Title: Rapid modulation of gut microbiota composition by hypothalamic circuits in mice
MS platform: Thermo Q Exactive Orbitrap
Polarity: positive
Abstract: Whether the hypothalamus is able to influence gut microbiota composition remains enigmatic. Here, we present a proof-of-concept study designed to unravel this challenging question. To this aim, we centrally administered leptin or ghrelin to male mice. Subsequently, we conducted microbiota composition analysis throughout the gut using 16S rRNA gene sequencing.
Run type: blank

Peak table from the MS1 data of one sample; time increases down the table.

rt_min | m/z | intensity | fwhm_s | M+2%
29.94 | 257.0991 | 1.8e4 | 70 | -
29.94 | 200.1644 | 1.7e4 | 77 | -
29.94 | 145.9792 | 1.7e4 | 32 | -
29.94 | 202.1225 | 1.6e4 | 26 | -
30.00 | 162.1124 | 4.0e4 | 42 | -
30.00 | 199.1076 | 1.9e4 | 51 | -
30.00 | 282.1004 | 1.3e4 | 19 | -
30.05 | 114.0701 | 4.1e4 | 22 | -
30.05 | 171.1127 | 1.7e4 | 29 | -
30.10 | 137.0509 | 2.1e4 | 13 | -
30.10 | 211.1077 | 1.8e4 | 26 | -
30.10 | 133.0794 | 1.8e4 | 51 | -
30.16 | 79.9898 | 3.7e5 | 29 | -
30.16 | 76.0393 | 3.6e5 | 32 | -
30.16 | 81.0424 | 1.1e5 | 35 | -
30.16 | 110.0599 | 3.7e4 | 90 | -
30.16 | 182.0092 | 2.3e4 | 128 | -
30.16 | 79.0430 | 2.1e4 | 61 | -
30.16 | 82.0653 | 2.1e4 | 68 | -
30.16 | 144.1746 | 1.9e4 | 45 | -
30.16 | 197.1283 | 1.8e4 | 26 | -
30.16 | 202.1800 | 1.5e4 | 32 | -
30.16 | 144.1383 | 1.4e4 | 26 | -
30.21 | 179.1178 | 2.4e4 | 177 | -
30.21 | 192.0767 | 2.1e4 | 81 | -
30.21 | 158.0812 | 1.8e4 | 32 | -
30.21 | 183.1127 | 1.7e4 | 16 | -
30.21 | 480.3676 | 1.7e4 | 16 | -
30.21 | 137.9483 | 1.6e4 | 19 | -
30.21 | 231.1702 | 1.4e4 | 51 | -
30.26 | 123.0997 | 3.8e4 | 177 | -
30.32 | 98.0600 | 2.6e5 | 55 | -
30.32 | 132.1069 | 2.1e4 | 61 | -
30.32 | 257.1785 | 2.0e4 | 29 | -
30.32 | 128.1433 | 1.9e4 | 23 | -
30.32 | 186.1488 | 1.8e4 | 39 | -
30.32 | 180.1131 | 1.8e4 | 29 | -
30.32 | 305.1564 | 1.7e4 | 26 | -
30.32 | 206.1539 | 1.6e4 | 71 | -
30.32 | 68.0451 | 1.6e4 | 93 | -
30.37 | 76.0393 | 3.3e5 | 16 | -
30.37 | 180.0878 | 1.8e4 | 39 | -
30.37 | 304.1750 | 1.8e4 | 64 | -
30.37 | 192.1017 | 1.8e4 | 87 | -
30.37 | 292.2268 | 1.7e4 | 39 | -
30.37 | 134.1062 | 1.7e4 | 71 | -
30.37 | 145.0970 | 1.3e4 | 36 | -
30.42 | 122.0712 | 2.5e4 | 74 | -
30.42 | 178.1590 | 1.4e4 | 26 | -
30.42 | 153.0766 | 1.2e4 | 32 | -
30.48 | 81.0423 | 1.1e5 | 100 | -
30.48 | 114.0620 | 3.7e4 | 52 | -
30.48 | 336.3102 | 2.4e4 | 113 | -
30.48 | 190.1072 | 2.0e4 | 45 | -
30.48 | 163.0612 | 1.3e4 | 42 | -
30.53 | 189.0522 | 1.8e4 | 152 | -
30.53 | 521.3356 | 1.8e4 | 142 | -
30.59 | 60.0810 | 2.7e5 | 26 | -
30.59 | 92.0592 | 2.2e4 | 129 | -
30.59 | 146.1368 | 1.9e4 | 103 | -
30.64 | 83.0809 | 1.9e5 | 23 | -
30.64 | 83.0476 | 2.6e4 | 49 | -
30.64 | 152.0585 | 2.1e4 | 152 | -
30.64 | 270.1907 | 1.9e4 | 81 | -
30.64 | 142.1169 | 1.9e4 | 84 | -
30.64 | 184.1081 | 1.8e4 | 48 | -
30.64 | 154.1226 | 1.7e4 | 91 | -
30.64 | 136.0216 | 1.7e4 | 78 | -
30.64 | 85.0397 | 1.6e4 | 39 | -
30.69 | 138.9064 | 2.2e4 | 196 | -
30.69 | 225.1960 | 1.8e4 | 68 | -
30.69 | 279.0930 | 1.7e4 | 26 | -
30.69 | 115.1229 | 1.6e4 | 74 | -
30.69 | 156.1131 | 1.5e4 | 23 | -
30.75 | 83.0400 | 1.8e5 | 71 | -
30.75 | 204.1228 | 1.8e4 | 19 | -
30.75 | 91.0290 | 1.7e4 | 65 | -
30.80 | 66.0340 | 1.7e5 | 55 | -
30.80 | 95.0360 | 1.9e4 | 45 | -
30.80 | 213.1232 | 1.8e4 | 61 | -
30.80 | 189.1020 | 1.5e4 | 32 | -
30.80 | 132.0906 | 1.5e4 | 74 | -
30.86 | 83.0558 | 1.2e5 | 13 | -
30.86 | 227.1752 | 2.6e4 | 109 | -
30.86 | 95.0646 | 2.4e4 | 45 | -
30.86 | 154.0862 | 2.2e4 | 23 | -
30.86 | 150.0662 | 2.1e4 | 68 | -
30.86 | 118.0651 | 1.7e4 | 55 | -
30.86 | 305.1566 | 1.5e4 | 19 | -
30.86 | 326.3047 | 1.4e4 | 52 | -
30.91 | 61.0399 | 1.5e5 | 16 | -
30.91 | 95.0635 | 5.2e4 | 71 | -
30.91 | 114.0711 | 3.7e4 | 23 | -
30.91 | 137.0512 | 2.6e4 | 42 | -
30.91 | 123.0916 | 2.0e4 | 20 | -
30.91 | 200.1027 | 1.7e4 | 39 | -
30.91 | 156.1019 | 1.4e4 | 20 | -
30.91 | 190.0507 | 1.4e4 | 23 | -
30.96 | 60.0810 | 2.5e5 | 26 | -
30.96 | 340.0469 | 2.0e4 | 39 | -
30.96 | 169.1334 | 1.7e4 | 29 | -
30.96 | 372.2895 | 1.7e4 | 103 | -
30.96 | 214.2527 | 1.7e4 | 97 | -
31.07 | 331.2826 | 1.4e4 | 68 | -
31.07 | 206.1387 | 1.3e4 | 23 | -
31.13 | 213.1525 | 1.4e4 | 26 | -
31.18 | 61.0399 | 1.4e5 | 13 | -
31.18 | 83.0406 | 1.3e5 | 16 | -
31.18 | 84.0443 | 9.4e4 | 62 | -
31.18 | 257.1785 | 2.4e4 | 32 | -
31.18 | 300.2893 | 2.1e4 | 45 | -
31.18 | 105.1103 | 2.0e4 | 29 | -
31.18 | 101.0345 | 1.4e4 | 23 | -
31.23 | 76.0393 | 3.5e5 | 78 | -
31.23 | 60.0810 | 2.7e5 | 29 | -
31.23 | 66.0340 | 1.7e5 | 23 | -
31.23 | 84.0663 | 5.3e4 | 23 | -
31.23 | 257.0992 | 2.1e4 | 55 | -
31.23 | 355.3396 | 1.8e4 | 78 | -
31.23 | 211.1077 | 1.8e4 | 39 | -
31.23 | 232.9117 | 1.7e4 | 29 | -
31.23 | 146.0963 | 1.7e4 | 52 | -
31.23 | 157.1699 | 1.6e4 | 55 | -
31.23 | 194.0924 | 1.5e4 | 26 | -
31.23 | 196.9096 | 1.5e4 | 42 | -
31.29 | 244.1904 | 2.4e4 | 36 | -
31.29 | 137.0509 | 2.2e4 | 13 | -
31.29 | 140.1070 | 1.9e4 | 29 | -
31.29 | 425.2868 | 1.7e4 | 126 | -
31.29 | 338.2532 | 1.7e4 | 62 | -
31.29 | 118.9854 | 1.5e4 | 36 | -
31.29 | 238.0989 | 1.5e4 | 23 | -
31.29 | 137.1073 | 1.4e4 | 29 | -
31.29 | 198.9067 | 1.4e4 | 19 | -
31.34 | 634.5381 | 1.6e4 | 29 | -
31.34 | 480.3675 | 1.6e4 | 48 | -
31.34 | 159.1128 | 1.5e4 | 58 | -
31.34 | 177.0771 | 1.3e4 | 19 | -
31.40 | 314.2686 | 1.3e4 | 36 | -
31.45 | 185.1032 | 2.3e4 | 94 | -
31.45 | 229.1989 | 1.9e4 | 39 | -
31.45 | 392.3153 | 1.8e4 | 161 | -
31.45 | 224.1392 | 1.6e4 | 45 | -
31.45 | 131.0924 | 1.6e4 | 32 | -
31.50 | 66.0340 | 1.8e5 | 78 | -
31.50 | 200.1028 | 2.2e4 | 74 | -
31.50 | 184.1081 | 1.9e4 | 29 | -
31.50 | 135.0916 | 1.8e4 | 61 | -
31.50 | 144.9879 | 1.8e4 | 39 | -
31.50 | 132.0555 | 1.3e4 | 32 | -
31.61 | 83.0809 | 1.5e5 | 13 | -
31.61 | 95.0635 | 5.2e4 | 78 | -
31.61 | 114.0701 | 3.8e4 | 84 | -
31.61 | 137.0510 | 2.5e4 | 26 | -
31.61 | 186.0872 | 1.8e4 | 107 | -
31.67 | 96.0573 | 5.4e4 | 16 | -
31.67 | 112.0387 | 1.8e4 | 32 | -
31.72 | 61.0399 | 1.5e5 | 13 | -
31.72 | 338.0497 | 2.4e4 | 78 | -
31.72 | 196.1080 | 2.2e4 | 62 | -
31.72 | 153.0770 | 1.8e4 | 29 | -
31.72 | 174.1125 | 1.3e4 | 13 | -
31.83 | 228.1340 | 1.7e4 | 26 | -
31.83 | 268.1750 | 1.6e4 | 29 | -
31.88 | 82.0526 | 7.6e4 | 35 | -
31.93 | 185.1032 | 2.5e4 | 32 | -
31.93 | 391.2838 | 2.3e4 | 23 | -
31.93 | 304.1752 | 1.7e4 | 29 | -
31.93 | 326.3048 | 1.6e4 | 19 | -
31.93 | 257.1784 | 1.5e4 | 32 | -
31.99 | 62.0603 | 1.7e5 | 23 | -
31.99 | 83.0729 | 2.4e4 | 61 | -
32.04 | 61.0399 | 1.7e5 | 26 | -
32.04 | 130.0499 | 1.4e5 | 65 | -
32.04 | 137.0506 | 2.0e4 | 19 | -
32.04 | 186.1488 | 1.7e4 | 39 | -
32.04 | 146.0599 | 1.6e4 | 49 | -
32.04 | 139.1226 | 1.5e4 | 32 | -
32.04 | 198.9067 | 1.4e4 | 26 | -
32.04 | 124.0889 | 1.4e4 | 48 | -
32.09 | 60.0447 | 3.7e5 | 48 | -
32.09 | 123.0552 | 3.3e5 | 49 | -
32.09 | 98.0600 | 3.2e5 | 103 | -
32.09 | 60.0810 | 2.7e5 | 13 | -
32.09 | 564.3581 | 4.1e4 | 123 | -
32.09 | 146.1368 | 2.4e4 | 49 | -
32.09 | 145.1083 | 2.2e4 | 190 | -
32.09 | 270.1906 | 2.0e4 | 55 | -
32.09 | 114.0335 | 2.0e4 | 42 | -
32.09 | 112.0393 | 2.0e4 | 26 | -
32.09 | 172.0967 | 1.9e4 | 58 | -
32.09 | 179.1178 | 1.9e4 | 16 | -
32.09 | 68.0451 | 1.7e4 | 58 | -
32.09 | 120.0379 | 1.7e4 | 94 | -
32.09 | 273.1670 | 1.6e4 | 74 | -
32.09 | 279.0929 | 1.6e4 | 19 | -
32.09 | 103.0865 | 1.5e4 | 35 | -
32.09 | 206.1386 | 1.5e4 | 65 | -
32.09 | 101.0345 | 1.4e4 | 42 | -
32.09 | 194.0924 | 1.4e4 | 42 | -
